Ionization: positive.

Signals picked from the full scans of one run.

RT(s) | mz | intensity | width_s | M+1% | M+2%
45 | 759.770 | 6.9e1 | 3 | - | -
45 | 767.756 | 6.8e1 | 4 | - | -
45 | 731.777 | 6.7e1 | 3 | - | -
45 | 697.772 | 6.7e1 | 5 | - | -
45 | 110.764 | 6.6e1 | 4 | - | -
45 | 682.792 | 6.6e1 | 3 | - | -
45 | 812.744 | 6.3e1 | 4 | - | -
45 | 932.727 | 5.8e1 | 3 | - | -
45 | 846.741 | 5.7e1 | 3 | - | -
45 | 757.774 | 5.7e1 | 4 | - | -
45 | 856.731 | 5.5e1 | 3 | - | -
45 | 787.756 | 5.5e1 | 4 | - | -
45 | 875.720 | 5.2e1 | 4 | - | -
45 | 888.726 | 5.0e1 | 4 | - | -
45 | 857.736 | 5.0e1 | 3 | - | -
45 | 998.690 | 5.0e1 | 3 | - | -
45 | 844.742 | 5.0e1 | 4 | - | -
45 | 909.724 | 4.6e1 | 2 | - | -
45 | 568.818 | 4.5e1 | 2 | - | -
45 | 462.838 | 1.5e2 | 3 | - | -
45 | 606.819 | 1.3e2 | 4 | - | -
45 | 430.853 | 1.2e2 | 4 | - | -
45 | 722.763 | 7.7e1 | 4 | - | -
45 | 675.787 | 7.6e1 | 5 | - | -
45 | 806.745 | 6.8e1 | 2 | - | -
45 | 631.804 | 6.6e1 | 3 | - | -
45 | 100.027 | 4.9e1 | 5 | - | -
45 | 739.272 | 4.3e1 | 3 | - | -
46 | 129.140 | 1.0e2 | 3 | - | -
46 | 202.928 | 6.1e1 | 5 | - | -
47 | 552.754 | 1.8e2 | 3 | - | -
47 | 366.857 | 1.6e2 | 3 | - | -
48 | 252.880 | 9.7e1 | 2 | - | -
48 | 1010.536 | 9.2e1 | 3 | - | -
48 | 189.155 | 7.3e1 | 2 | - | -
49 | 222.025 | 1.6e2 | 2 | - | -
49 | 110.008 | 1.9e2 | 3 | - | -
49 | 296.061 | 1.6e2 | 2 | - | -
49 | 322.968 | 6.1e1 | 3 | - | -
50 | 242.860 | 1.9e2 | 3 | - | -
